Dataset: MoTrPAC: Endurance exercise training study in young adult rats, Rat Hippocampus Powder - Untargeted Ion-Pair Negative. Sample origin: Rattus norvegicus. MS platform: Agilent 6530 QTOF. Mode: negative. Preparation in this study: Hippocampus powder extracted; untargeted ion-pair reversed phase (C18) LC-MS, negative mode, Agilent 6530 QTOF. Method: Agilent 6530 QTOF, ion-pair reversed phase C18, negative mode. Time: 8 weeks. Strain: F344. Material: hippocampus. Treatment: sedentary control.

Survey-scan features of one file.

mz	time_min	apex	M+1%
134.895	3.44	1.9e3	-
141.017	3.44	1.6e3	-
392.964	3.46	1.4e3	-
507.065	3.53	1.9e3	-
591.073	3.53	1.8e3	-
431.079	3.53	1.7e3	-
500.954	3.53	1.6e3	-
1079.941	3.53	1.4e3	-
651.093	3.53	1.3e3	-
365.918	3.53	1.3e3	-
557.136	3.54	4.0e3	31
425.063	3.54	3.7e3	-
443.035	3.54	3.6e3	-
440.028	3.54	2.6e3	-
588.066	3.54	2.6e3	-
349.077	3.54	2.2e3	-
589.070	3.54	2.2e3	-
825.217	3.54	1.8e3	-
633.124	3.54	1.6e3	-
803.234	3.54	1.5e3	-
847.197	3.54	1.5e3	-
547.020	3.54	1.5e3	-
465.017	3.54	1.4e3	-
525.038	3.54	1.4e3	-
475.994	3.54	1.3e3	-
445.031	3.56	1.2e3	-
385.008	3.58	1.9e3	-
117.929	3.58	1.6e3	-
720.155	3.58	1.6e3	-
436.109	3.59	5.4e3	22
467.037	3.59	3.0e3	-
639.081	3.61	1.7e3	-
636.074	3.61	1.6e3	-
982.020	3.61	1.6e3	-
98.025	3.68	2.0e3	-
243.977	3.68	1.7e3	-
678.064	3.71	1.9e3	-
165.960	3.71	1.8e3	-
184.972	3.73	5.3e3	-
617.098	3.73	1.6e3	-
185.971	3.73	1.6e3	-
99.926	3.74	6.1e3	-
349.019	3.74	2.8e3	-
346.012	3.74	2.0e3	-
351.015	3.74	1.3e3	-
128.035	3.79	6.3e3	8
216.962	3.79	2.2e3	-
293.100	3.79	1.8e3	-
133.924	3.79	1.3e3	-
147.049	3.81	5.6e3	16
100.933	3.81	4.3e3	-
201.981	3.83	6.0e3	21
227.961	3.83	4.1e3	-
181.976	3.83	2.0e3	-
478.099	3.83	1.8e3	-
515.045	3.88	2.1e3	-
516.048	3.88	1.2e3	-
718.017	3.89	1.3e3	-
353.028	3.91	2.0e3	-
1079.942	3.99	1.7e3	-
429.138	3.99	1.5e3	-
1051.948	3.99	1.3e3	-
117.929	3.99	1.2e3	-
216.854	4.02	2.2e3	-
199.851	4.02	1.6e3	-
1037.931	4.04	2.8e3	-
529.928	4.04	1.7e3	-
217.004	4.06	1.9e3	-
234.976	4.06	1.3e3	-
102.976	4.07	1.8e3	-
130.944	4.07	1.7e3	-
365.919	4.07	1.4e3	-
474.969	4.09	1.2e3	-
1038.929	4.16	1.5e3	-
245.971	4.16	1.4e3	-
683.111	4.17	1.6e3	-
565.176	4.17	1.4e3	-
437.104	4.17	1.3e3	-
415.122	4.19	3.1e3	-
698.215	4.19	2.3e3	48
622.001	4.27	2.8e3	-
322.983	4.27	1.4e3	-
125.965	4.29	5.7e3	-
100.933	4.29	4.7e3	-
133.924	4.29	1.6e3	-
88.041	4.29	1.5e3	-
320.988	4.31	3.4e3	-
317.980	4.31	2.8e3	-
303.015	4.31	1.7e3	-
639.974	4.31	1.5e3	-
169.955	4.31	1.5e3	-
636.966	4.31	1.2e3	-
144.977	4.32	2.0e3	-
643.984	4.32	1.6e3	-
442.069	4.32	1.6e3	24
472.999	4.32	1.5e3	-
216.854	4.42	1.5e3	-
498.172	4.44	1.7e3	-
365.136	4.47	2.9e3	26
99.926	4.57	1.7e3	-
504.038	4.57	1.3e3	-
134.895	4.57	1.3e3	-
337.026	4.59	2.0e3	-
404.064	4.59	1.6e3	-
322.061	4.59	1.6e3	-
340.034	4.59	1.2e3	-
351.133	4.61	2.4e3	-
445.092	4.61	1.4e3	-
422.037	4.61	1.3e3	-
451.112	4.61	1.3e3	-
377.939	4.61	1.3e3	-
470.978	4.61	1.2e3	-
360.161	4.61	1.2e3	-
501.027	4.61	1.2e3	-
246.075	4.61	1.2e3	-
442.084	4.62	3.4e3	-
164.072	4.62	3.2e3	-
427.118	4.62	2.0e3	-
509.121	4.62	1.7e3	-
498.025	4.62	1.3e3	-
527.096	4.62	1.3e3	-
586.044	4.62	1.3e3	-
118.925	4.64	1.8e3	-
443.088	4.64	1.6e3	-
199.851	4.64	1.5e3	-
117.928	4.64	1.3e3	-
159.940	4.66	2.4e3	-
141.018	4.67	2.0e3	-
130.944	4.74	2.4e3	-
511.953	4.79	1.6e3	-
447.923	4.81	1.7e3	-
383.115	4.89	1.8e3	-
619.050	4.92	1.4e3	-
234.976	4.97	2.0e3	-
627.018	4.97	1.7e3	-
651.106	4.97	1.3e3	-
634.153	4.99	2.4e3	-
660.055	4.99	2.3e3	-
529.924	4.99	2.0e3	-
601.040	4.99	1.7e3	-
1013.154	4.99	1.4e3	47
1075.131	4.99	1.3e3	63
645.090	5.01	3.7e3	25
997.189	5.01	2.8e3	39
603.041	5.01	2.3e3	-
365.919	5.02	2.0e3	-
605.911	5.02	1.6e3	-
657.946	5.02	1.2e3	-
217.003	5.06	2.5e3	-
474.968	5.06	1.3e3	-
574.941	5.07	1.2e3	-
216.854	5.09	1.4e3	-
429.949	5.11	1.6e3	-
425.081	5.12	2.0e3	-
435.965	5.12	1.2e3	-
1122.960	5.17	6.2e3	-
966.001	5.17	5.2e3	-
1062.014	5.17	4.8e3	-
957.969	5.17	4.6e3	-
1023.980	5.17	4.5e3	-
201.957	5.17	2.0e3	-
291.989	5.21	1.8e3	-
333.059	5.31	5.8e3	-
779.119	5.31	4.2e3	23
544.978	5.31	3.9e3	-
467.035	5.31	3.1e3	-
801.102	5.31	1.5e3	-
549.037	5.31	1.3e3	-
929.059	5.31	1.2e3	-
557.986	5.32	2.7e3	-
913.095	5.32	2.5e3	-
543.021	5.32	2.5e3	-
558.991	5.32	2.1e3	-
579.968	5.32	1.3e3	-
560.993	5.32	1.3e3	-
991.038	5.32	1.3e3	-
593.952	5.32	1.2e3	-
944.025	5.34	1.8e3	43
704.098	5.36	2.0e3	-
709.054	5.36	1.6e3	-
687.072	5.37	2.8e3	-
241.012	5.37	2.1e3	-
504.935	5.37	1.5e3	-
135.030	5.41	2.9e3	-
431.056	5.46	1.8e3	-
461.986	5.46	1.4e3	-
599.997	5.47	1.9e3	-
372.965	5.47	1.7e3	-
536.137	5.47	1.3e3	-
569.066	5.49	3.5e3	-
843.111	5.49	2.4e3	-
445.991	5.49	1.4e3	-
485.033	5.50	2.3e3	-
429.070	5.50	1.4e3	-
102.976	5.52	4.9e3	-
433.177	5.52	1.9e3	-
391.167	5.52	1.4e3	-
444.091	5.54	2.1e3	-
142.991	5.55	1.5e3	-
435.958	5.60	5.8e3	24
595.938	5.60	2.1e3	-
449.974	5.60	2.0e3	-
593.949	5.60	1.9e3	35
496.025	5.60	1.5e3	-
523.028	5.62	2.3e3	-
689.018	5.62	1.4e3	-
767.966	5.62	1.2e3	-
447.016	5.64	3.3e3	-
89.025	5.64	2.1e3	-
210.044	5.64	1.7e3	-
380.030	5.65	5.9e3	32
99.009	5.65	5.5e3	-
587.103	5.65	5.0e3	24
145.014	5.65	2.1e3	-
690.022	5.65	1.7e3	-
135.030	5.65	1.6e3	-
85.030	5.65	1.5e3	-
189.004	5.67	5.2e3	12
112.988	5.67	4.3e3	-
895.981	5.67	3.3e3	53
254.990	5.67	3.1e3	-
59.015	5.67	3.1e3	-
117.019	5.67	2.3e3	-
111.009	5.67	2.2e3	-
794.958	5.67	1.5e3	-
913.991	5.67	1.3e3	-
826.897	5.67	1.3e3	-
739.971	5.67	1.3e3	-
115.004	5.69	5.7e3	-
417.948	5.69	4.6e3	-
347.026	5.69	4.5e3	20
723.975	5.69	3.7e3	-
365.036	5.69	2.8e3	-
721.962	5.69	1.7e3	68
563.020	5.69	1.3e3	-
628.888	5.69	1.3e3	-
351.057	5.70	4.9e3	-
419.961	5.70	1.8e3	-
808.945	5.72	4.9e3	45
373.039	5.72	4.4e3	-
596.943	5.72	4.3e3	45
630.901	5.72	3.5e3	39
403.969	5.72	3.2e3	26
565.036	5.72	3.0e3	29
401.953	5.72	2.8e3	24
422.926	5.72	2.5e3	34
828.914	5.72	2.3e3	52
806.942	5.72	1.5e3	-
431.023	5.72	1.4e3	-
1028.937	5.72	1.4e3	-
798.987	5.72	1.3e3	-
796.974	5.72	1.3e3	-
371.023	5.72	1.2e3	-
830.926	5.74	4.9e3	32
399.939	5.74	3.9e3	32
238.996	5.74	3.2e3	-
1038.902	5.74	1.6e3	60
647.136	5.75	4.3e3	26
196.028	5.75	2.1e3	-
823.169	5.75	2.1e3	-
645.121	5.75	2.0e3	-
385.062	5.79	5.1e3	15
471.106	5.79	1.7e3	-
310.202	5.79	1.7e3	-
663.133	5.79	1.5e3	-
535.028	5.80	5.3e3	-
671.124	5.80	3.9e3	-
506.113	5.80	3.8e3	-
522.107	5.80	3.1e3	-
57.036	5.80	2.4e3	-
1135.334	5.80	2.3e3	67
847.167	5.80	2.2e3	-
780.212	5.80	2.0e3	-
540.118	5.80	1.9e3	-
537.042	5.80	1.6e3	-
553.038	5.80	1.2e3	-
421.075	5.82	4.1e3	-
316.035	5.84	2.9e3	-
989.276	5.84	1.3e3	-
296.009	5.85	6.0e3	-
383.048	5.85	2.6e3	-
401.058	5.85	2.4e3	-
163.025	5.85	2.2e3	-
101.025	5.85	1.8e3	-
462.979	5.85	1.7e3	-
119.036	5.85	1.5e3	-
737.954	5.85	1.4e3	-
484.091	5.85	1.4e3	-
582.068	5.87	5.9e3	-
444.820	5.87	5.5e3	-
639.767	5.87	3.6e3	-
504.053	5.87	3.2e3	-
680.045	5.87	3.1e3	-
542.796	5.87	2.3e3	-
346.842	5.87	2.0e3	-
564.779	5.87	1.7e3	-
541.790	5.87	1.6e3	-
635.771	5.87	1.4e3	-
602.031	5.87	1.4e3	-
343.020	5.87	1.3e3	-
716.139	5.89	3.5e3	-
618.162	5.89	3.2e3	-
590.094	5.89	2.0e3	-
760.729	5.89	1.3e3	-
314.905	5.90	5.8e3	-
684.831	5.90	2.6e3	-
608.836	5.90	2.2e3	-
196.950	5.90	1.6e3	-
782.807	5.90	1.4e3	-
392.906	5.90	1.3e3	-
546.796	5.90	1.3e3	-
1017.969	5.92	2.7e3	29
706.813	5.92	1.7e3	-
198.917	5.92	1.4e3	-
294.929	5.92	1.3e3	-
510.860	5.94	3.8e3	-
722.776	5.94	1.3e3	-
820.966	5.95	4.8e3	18
429.058	5.95	2.7e3	-
625.013	5.95	2.5e3	26
918.943	5.95	1.4e3	-
1038.900	5.95	1.4e3	-
940.924	5.97	2.1e3	-
216.928	5.97	2.1e3	-
940.711	5.97	1.2e3	-
630.818	5.99	6.2e3	-
728.794	5.99	3.0e3	-
956.679	6.00	1.5e3	-
800.003	6.00	1.5e3	-
842.736	6.02	4.9e3	-
428.848	6.02	3.3e3	-
388.065	6.02	3.0e3	-
962.697	6.02	1.5e3	-
848.753	6.02	1.5e3	-
336.887	6.02	1.5e3	-
858.702	6.02	1.3e3	-
957.970	6.04	5.9e3	-
646.783	6.04	3.5e3	-
434.865	6.04	2.7e3	-
750.776	6.04	2.5e3	-
548.808	6.04	1.4e3	-
864.718	6.05	2.8e3	-
611.144	6.05	2.1e3	27
766.740	6.05	1.6e3	-
652.800	6.07	2.2e3	-
766.747	6.07	1.3e3	-
956.975	6.12	3.6e3	-
553.139	6.12	1.8e3	45
124.992	6.14	4.0e3	-
458.008	6.15	1.4e3	-
906.811	6.17	1.4e3	-
814.852	6.17	1.2e3	-
476.957	6.19	3.1e3	-
596.916	6.19	2.5e3	-
694.894	6.19	2.2e3	-
456.011	6.19	1.9e3	-
132.900	6.19	1.6e3	-
137.892	6.19	1.3e3	-
485.101	6.20	2.7e3	-
574.935	6.20	1.9e3	-
155.866	6.20	1.9e3	-
808.836	6.20	1.3e3	-
752.953	6.20	1.3e3	-
758.970	6.22	3.7e3	16
736.987	6.22	3.3e3	-
135.895	6.22	3.2e3	-
153.869	6.22	2.0e3	-
970.887	6.22	1.8e3	-
378.981	6.22	1.7e3	-
780.952	6.22	1.2e3	-
976.904	6.22	1.2e3	-
856.944	6.24	3.1e3	15
357.000	6.24	2.9e3	-
1018.999	6.24	2.0e3	-
1012.982	6.24	1.6e3	-
958.972	6.24	1.5e3	-
943.003	6.24	1.3e3	-
716.871	6.24	1.2e3	-
779.081	6.25	3.6e3	26
921.023	6.25	3.5e3	-
899.040	6.25	2.3e3	-
1040.982	6.25	1.8e3	-
878.930	6.25	1.7e3	-
850.930	6.25	1.5e3	-
1132.939	6.25	1.5e3	21
1061.093	6.27	4.2e3	44
1083.075	6.27	2.6e3	44
1181.050	6.27	1.7e3	43
823.045	6.27	1.7e3	24
654.977	6.27	1.6e3	-
523.100	6.29	1.8e3	-
915.006	6.29	1.7e3	28
817.031	6.30	1.3e3	-
660.992	6.37	1.9e3	-
243.968	6.42	2.4e3	-
307.035	6.45	1.9e3	-
201.039	6.47	1.8e3	-
419.049	6.49	3.3e3	17
406.317	6.49	2.4e3	-
89.025	6.50	4.4e3	-
